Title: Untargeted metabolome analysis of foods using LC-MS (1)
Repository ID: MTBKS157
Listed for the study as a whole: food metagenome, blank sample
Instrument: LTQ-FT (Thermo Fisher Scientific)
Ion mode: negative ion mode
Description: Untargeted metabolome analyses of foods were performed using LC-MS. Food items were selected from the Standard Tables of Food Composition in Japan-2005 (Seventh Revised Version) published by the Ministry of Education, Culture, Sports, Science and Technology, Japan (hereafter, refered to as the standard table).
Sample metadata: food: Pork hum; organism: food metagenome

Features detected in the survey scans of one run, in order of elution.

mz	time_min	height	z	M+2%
922.950	42.56	9.6e4	2	-
1013.991	42.89	9.7e4	2	-
663.156	43.21	1.2e5	1	8
1097.533	43.29	8.4e4	2	-
1235.594	43.33	1.3e5	2	-
1025.981	43.60	4.7e5	2	-
972.486	43.67	1.0e5	2	-
639.156	44.11	1.2e5	1	6
1238.659	44.14	1.6e5	2	-
1203.145	44.14	1.4e5	2	-
1054.016	44.36	3.9e5	2	-
1276.601	44.36	9.9e4	2	-
566.283	44.60	1.0e5	1	4
1006.930	45.13	9.4e4	2	-
1304.184	45.20	1.2e5	2	-
253.051	45.32	1.8e5	1	-
1003.214	45.39	5.0e5	1	16
457.114	45.39	1.5e5	1	-
503.119	45.42	7.8e4	1	-
1033.224	45.46	9.6e4	1	15
1307.612	45.49	7.9e4	2	-
1415.651	45.53	1.6e5	2	-
656.296	45.83	1.7e6	2	-
679.299	45.83	4.6e5	2	-
633.294	45.83	3.2e5	2	-
1267.598	45.83	2.8e5	1	28
1268.100	45.83	2.0e5	2	-
477.103	46.20	1.6e6	1	2
431.098	46.20	8.9e5	1	2
909.209	46.20	5.1e5	1	13
467.075	46.20	1.6e5	1	31
269.046	46.20	1.4e5	1	-
899.180	46.20	1.4e5	1	27
863.204	46.20	9.3e4	1	16
521.130	46.20	7.8e4	1	-
1008.446	46.24	1.2e5	1	12
1025.040	46.38	1.7e5	2	-
805.875	46.42	2.6e5	2	-
661.764	46.42	1.7e5	2	-
648.299	46.45	2.6e5	2	-
671.301	46.45	1.9e5	2	-
625.297	46.45	1.3e5	2	-
641.292	46.52	9.6e4	2	-
565.120	46.52	8.6e4	1	-
745.808	46.74	6.4e5	2	-
679.151	46.86	2.0e5	1	-
637.141	46.98	1.1e5	1	4
677.302	47.01	1.4e5	2	-
961.933	47.25	2.8e5	2	-
633.294	47.29	9.8e4	2	-
607.130	47.53	2.5e5	1	4
973.934	47.65	1.8e5	2	-
552.268	47.78	1.1e5	2	-
575.270	47.82	6.9e5	2	-
1105.544	47.82	2.1e5	1	20
1181.561	48.01	8.9e4	1	22
607.130	48.09	2.1e5	1	4
1272.629	48.13	1.0e5	1	28
560.265	48.33	1.9e5	2	-
577.120	48.36	1.7e5	1	4
1165.566	48.40	1.3e5	1	26
469.267	48.48	2.9e5	1	1
503.119	48.68	1.3e5	1	3
640.302	48.72	7.8e4	2	-
641.367	48.95	1.0e5	1	6
645.289	48.98	1.0e5	1	5
677.301	49.02	1.6e6	2	-
700.304	49.02	4.3e5	2	-
654.299	49.02	2.4e5	2	-
1309.609	49.05	3.6e5	1	29
1310.111	49.05	1.9e5	2	-
473.073	49.15	7.9e4	1	-
1151.550	49.26	1.5e5	1	22
699.178	49.45	1.3e5	1	8
617.024	49.45	1.2e5	1	-
1035.202	49.48	3.4e6	1	14
269.045	49.48	1.2e6	1	1
473.109	49.48	6.9e5	1	2
517.099	49.48	2.9e5	-	-
519.115	49.48	1.9e5	1	3
553.076	49.48	1.2e5	1	26
905.356	49.56	1.1e5	2	-
269.046	49.63	7.0e5	-	-
669.305	49.63	1.8e5	2	-
692.307	49.63	1.2e5	2	-
607.131	49.67	1.4e5	1	6
614.331	49.74	1.5e5	1	-
698.307	50.01	2.6e5	2	-
1351.618	50.01	2.1e5	1	27
1135.554	50.01	1.5e5	1	21
1038.421	50.21	1.2e5	1	17
577.120	50.33	1.3e5	1	-
1020.430	50.41	1.5e5	2	-
647.309	50.60	2.8e5	2	-
670.312	50.60	9.7e4	2	-
624.307	50.60	8.8e4	2	-
607.130	50.88	1.5e5	1	5
698.307	51.11	3.6e5	2	-
596.275	51.14	7.3e5	2	-
573.274	51.14	1.1e5	2	-
721.310	51.14	1.0e5	2	-
1147.556	51.18	1.5e5	1	25
1351.618	51.18	1.5e5	1	27
577.120	51.33	1.3e5	1	4
632.304	51.45	1.2e5	2	-
645.312	51.69	2.0e5	2	-
943.491	51.69	9.0e4	1	17
667.307	51.69	8.8e4	2	-
690.309	51.74	1.8e5	2	-
1165.566	51.82	1.6e5	1	23
1335.625	51.82	1.1e5	1	31
581.271	51.86	1.8e5	2	-
1149.572	51.86	1.0e5	1	23
572.230	52.13	9.8e4	1	-
1351.618	52.17	8.8e5	1	30
1352.122	52.17	2.7e5	1	9
698.306	52.20	1.0e6	2	-
721.309	52.20	4.4e5	2	-
1351.561	52.20	1.0e5	1	9
675.305	52.24	1.6e5	-	-
630.307	52.43	1.2e5	2	-
614.276	52.58	2.1e5	1	5
1189.565	52.61	1.1e5	1	23
719.312	52.85	1.3e5	2	-
690.310	52.89	1.8e5	2	-
713.313	52.89	1.6e5	2	-
1393.629	52.93	4.1e5	1	28
1335.624	52.93	1.3e5	1	28
491.286	53.30	1.3e5	1	3
1393.629	53.45	1.1e5	1	37
519.114	53.56	3.7e5	1	2
473.109	53.56	3.2e5	1	2
1089.550	53.59	1.3e5	1	23
1135.554	53.63	4.5e5	1	19
1189.564	53.66	2.1e5	1	22
617.281	53.66	1.6e5	2	-
1019.507	54.04	1.4e5	1	16
1159.555	54.33	1.4e5	1	22
1003.512	54.37	3.3e5	1	17
393.195	54.37	1.3e5	1	4
491.286	54.60	9.9e4	1	2
1189.561	54.68	1.2e6	1	20
617.281	54.68	2.3e5	2	-
1190.068	54.68	9.7e4	1	5
1119.561	54.76	2.5e5	1	21
517.220	54.99	9.6e4	2	-
1175.569	55.03	1.2e5	2	-
957.507	55.07	3.7e5	1	15
1003.510	55.11	3.7e6	1	18
993.483	55.11	3.1e5	1	27
1393.630	55.31	4.3e5	1	31
1159.555	55.49	2.0e5	1	25
1231.576	55.74	2.1e5	1	22
1077.513	55.86	1.7e5	1	24
253.051	56.14	3.1e5	1	1
1377.634	56.14	2.5e5	1	31
1231.577	56.30	1.4e5	1	24
973.501	56.34	5.2e5	1	16
1439.635	56.37	7.6e5	1	32
742.314	56.37	1.5e5	2	-
1393.631	56.41	7.9e5	1	31
1394.133	56.41	4.5e5	2	-
927.497	56.41	1.3e5	1	13
1160.564	56.41	8.3e4	2	-
719.312	56.45	3.1e5	2	-
1105.502	56.45	1.8e5	1	22
1151.509	56.45	9.6e4	1	23
1003.512	56.52	5.4e5	1	18
1061.517	56.65	1.4e5	1	17
1001.496	56.90	2.3e5	1	-
811.448	57.10	2.0e5	1	10
1423.641	57.18	2.6e5	1	29
711.315	57.18	7.8e4	-	-
1435.640	57.34	3.7e5	1	34
971.486	57.38	1.1e5	1	11
973.502	57.58	2.2e5	1	15
1019.504	57.63	3.1e5	1	15
449.276	57.63	1.3e5	1	-
1093.533	57.82	9.4e4	2	-
955.491	57.86	3.4e5	1	15
1435.643	57.86	2.2e5	1	33
1001.494	57.89	2.7e6	1	16
991.466	57.89	2.0e5	1	25
1289.580	58.13	9.8e4	1	24
1231.576	58.17	6.6e5	1	22
1003.511	58.41	2.3e5	1	17
1201.565	58.70	2.5e5	1	22
1103.527	58.73	3.7e5	1	21
528.258	58.73	1.0e5	2	-
327.218	58.89	1.3e5	1	-
651.411	58.93	1.1e5	1	7
1231.574	59.19	1.6e6	1	28
1232.080	59.23	2.2e5	1	6
1277.582	59.23	1.1e5	1	26
1078.530	59.28	1.5e5	2	-
971.484	59.32	6.7e5	1	15
925.482	59.32	1.4e5	1	15
327.218	59.42	9.7e4	1	-
1481.644	59.78	3.6e5	1	35
1435.575	59.78	1.8e5	1	18
1436.074	59.78	9.0e4	2	-
1435.638	59.82	1.2e6	1	45
1436.140	59.82	9.5e5	2	-
1318.601	60.08	9.2e4	2	-
1201.565	60.16	3.2e5	1	24
1073.517	60.20	1.2e5	1	20
1247.571	60.20	8.2e4	1	24
1273.587	60.32	8.4e4	1	33
1435.639	60.40	1.1e5	1	35
1465.649	60.44	2.1e5	1	37
1465.649	60.68	3.1e5	1	32
1419.642	60.68	1.1e5	2	-
1273.586	61.11	2.0e5	1	30
941.475	61.31	1.0e5	1	15
1089.512	61.35	1.5e5	1	18
329.233	61.62	3.7e6	1	1
659.473	61.62	6.2e5	1	7
1001.496	61.77	2.5e5	1	16
1435.639	62.07	4.2e5	1	35
449.221	62.07	2.8e5	1	4
1389.633	62.07	1.0e5	1	32
1243.577	62.07	9.6e4	1	25
1043.507	62.22	8.8e4	1	22
1131.558	62.25	1.1e5	1	23
1073.514	62.49	2.3e6	1	19
1027.511	62.49	5.4e5	1	13
1028.013	62.49	2.6e5	2	-
1063.488	62.49	1.6e5	1	37
1017.492	62.61	1.5e5	1	16
1243.574	62.77	5.2e5	1	23
269.045	62.90	8.8e5	1	1
269.045	62.96	8.4e5	1	1
1273.583	63.11	3.1e6	1	30
1274.088	63.11	8.3e5	1	6
1296.590	63.15	2.2e5	2	-
999.482	63.15	1.1e5	1	-
971.486	63.58	8.8e4	1	16
373.169	63.71	1.2e5	-	-
1001.493	63.75	4.8e5	1	-
985.500	63.87	5.1e5	1	12
939.498	63.91	9.4e4	1	15
1043.506	63.95	1.3e6	1	18
1033.478	63.95	1.4e5	1	26
997.502	63.99	2.9e5	1	15
1120.540	64.06	1.1e5	2	-
1243.576	64.09	1.7e6	1	23
977.507	64.09	1.2e5	2	-
1100.542	64.13	1.2e6	2	-
1244.081	64.13	9.5e4	1	-
1003.511	64.17	1.2e7	1	18
1436.772	64.17	9.4e4	2	-
993.484	64.21	7.5e5	1	27
1139.589	64.21	1.0e5	1	25
957.507	64.25	4.2e6	1	16
927.498	64.36	1.3e5	1	14
1027.510	64.55	1.3e5	1	18
881.456	65.04	1.0e5	1	14
1101.551	65.08	3.7e5	1	20
911.502	65.11	3.7e6	1	14
947.478	65.11	1.1e6	1	27
957.472	65.11	8.6e4	1	19
957.506	65.14	8.7e6	1	17
973.505	65.35	4.5e5	1	15
1004.510	65.50	2.8e5	1	19
927.499	65.50	2.1e5	1	17
977.490	65.54	3.1e6	1	36
962.255	65.59	1.2e5	-	-
987.478	65.62	5.0e5	1	28
987.459	65.62	2.8e5	1	17
987.555	65.62	1.8e5	1	20
964.838	65.62	1.2e5	-	-
843.105	65.62	1.2e5	-	-
562.956	65.62	1.0e5	-	-
517.720	65.62	9.6e4	-	-
967.434	65.62	9.1e4	-	-
1124.128	65.62	8.2e4	-	-
987.597	65.62	7.9e4	1	26
1120.624	65.62	7.9e4	-	-
988.450	65.62	7.8e4	1	-
959.686	65.62	7.8e4	-	-
987.515	65.66	5.5e7	1	18
197.509	65.66	1.4e5	-	-
988.554	65.66	1.3e5	-	-
614.746	65.66	1.1e5	-	-
750.212	65.66	1.0e5	-	-
747.093	65.66	8.6e4	-	-
677.029	65.66	8.2e4	-	-
941.513	65.69	6.9e6	1	17
1123.596	65.69	1.5e5	1	22
987.572	65.69	1.1e5	1	32
519.215	65.69	9.4e4	1	-
612.650	65.69	8.7e4	-	-
941.483	65.73	1.5e5	1	-
562.076	65.73	9.7e4	-	-
329.234	65.76	1.2e5	-	-
1031.548	65.76	8.4e4	-	-
1271.759	65.81	8.7e5	1	27
1317.710	65.88	8.9e4	1	26
971.487	65.92	7.9e4	1	-
955.492	66.06	2.1e5	1	-
329.233	66.10	2.8e5	1	-
1057.519	66.21	8.4e5	1	16
1011.515	66.25	1.2e5	1	17
375.184	66.60	8.4e5	-	-
897.485	66.81	1.1e5	1	15
375.184	66.85	2.2e6	1	3
295.228	66.85	7.8e4	1	-
1331.686	67.03	1.5e5	1	29
955.492	67.07	3.3e5	1	15
1071.538	67.07	1.8e5	1	17
1001.493	67.11	1.0e6	1	14
329.233	67.11	2.5e5	1	2
1027.508	67.26	6.5e5	1	15
580.326	67.33	7.8e4	1	4
1287.700	67.62	4.2e5	1	34
1093.583	67.66	1.4e5	1	27
843.105	67.66	9.0e4	-	-
957.505	67.70	3.4e7	1	18
911.501	67.70	7.3e6	1	16
974.498	67.70	2.7e5	1	16
191.507	67.70	8.8e4	-	-
517.721	67.70	7.8e4	-	-
947.478	67.74	2.3e6	1	31
957.471	67.74	3.1e5	1	15
911.475	67.74	2.5e5	-	-
957.451	67.74	1.4e5	1	13
964.836	67.74	9.5e4	-	-
962.256	67.74	8.2e4	-	-
971.524	67.81	5.1e5	1	14
925.518	67.81	1.6e5	1	15
1241.748	67.88	1.2e5	1	29
909.487	67.95	4.1e5	1	-
955.491	67.98	9.0e5	1	-
611.284	68.02	2.1e5	1	4
945.463	68.02	8.3e4	1	-
765.443	68.05	4.2e5	1	9
1027.510	68.27	5.4e5	1	15
1111.534	68.35	9.3e4	1	21
581.241	68.43	1.1e5	1	8
939.496	68.49	2.0e6	1	14
1121.577	68.49	7.9e4	1	24
985.500	68.53	1.2e7	1	17
975.472	68.53	9.0e5	1	27
985.464	68.56	1.3e5	1	-
1129.546	68.59	5.8e5	1	19
1083.540	68.59	2.0e5	1	22
795.453	68.73	1.0e7	1	11
841.459	68.73	2.5e6	1	11
831.431	68.73	3.2e5	1	21
977.534	68.76	1.7e5	1	19
580.326	69.02	8.5e4	1	5
599.320	69.43	6.7e5	1	-
1083.536	69.59	6.4e5	1	19
1073.510	69.59	9.8e4	1	34
1037.534	69.62	2.7e5	1	19
1113.547	70.26	8.2e6	1	20
1067.544	70.26	1.1e6	1	20
765.443	70.29	4.1e6	1	10
1103.520	70.29	7.8e5	1	38
811.449	70.29	5.6e5	1	11
801.421	70.29	8.6e4	1	30
969.507	70.73	9.7e4	1	13
955.489	70.77	5.8e6	1	17
909.485	70.77	1.8e6	1	15
945.461	70.80	6.6e5	1	27
581.241	70.84	1.4e5	1	7
793.437	71.65	1.1e6	1	10
895.504	71.65	2.8e5	1	12
839.442	71.65	2.4e5	1	11
941.511	71.65	2.3e5	1	14
1083.536	72.12	4.0e6	1	19
1073.509	72.12	4.3e5	1	36
1037.532	72.15	9.1e5	1	17
581.241	72.27	1.4e5	1	7
251.071	73.20	2.3e6	1	1
1060.218	73.20	9.2e4	1	23
1015.505	73.41	1.6e5	1	21
763.426	73.49	3.3e5	1	8
251.071	73.73	8.5e4	-	-
967.488	73.98	2.3e5	1	-
921.483	74.03	6.7e5	1	12
1015.510	74.15	1.8e5	1	15
1015.509	74.72	1.2e6	1	16
969.508	74.72	1.5e5	1	13
1005.481	74.72	1.3e5	1	30
501.391	74.76	3.3e5	1	3
891.473	75.47	3.1e5	1	12
498.262	75.56	2.3e5	1	2
474.262	75.60	1.7e5	1	2
313.238	76.30	1.2e5	1	2
633.400	76.47	4.7e5	1	6
313.238	77.21	9.3e4	1	-
985.499	77.34	3.4e5	1	14
939.496	77.38	1.2e5	1	15
313.238	78.08	1.5e6	1	1
313.238	78.83	4.3e5	1	1
311.223	78.87	1.3e5	1	-
500.278	79.12	6.8e5	1	2
977.563	79.20	8.2e4	1	15
476.278	79.24	7.2e5	1	1
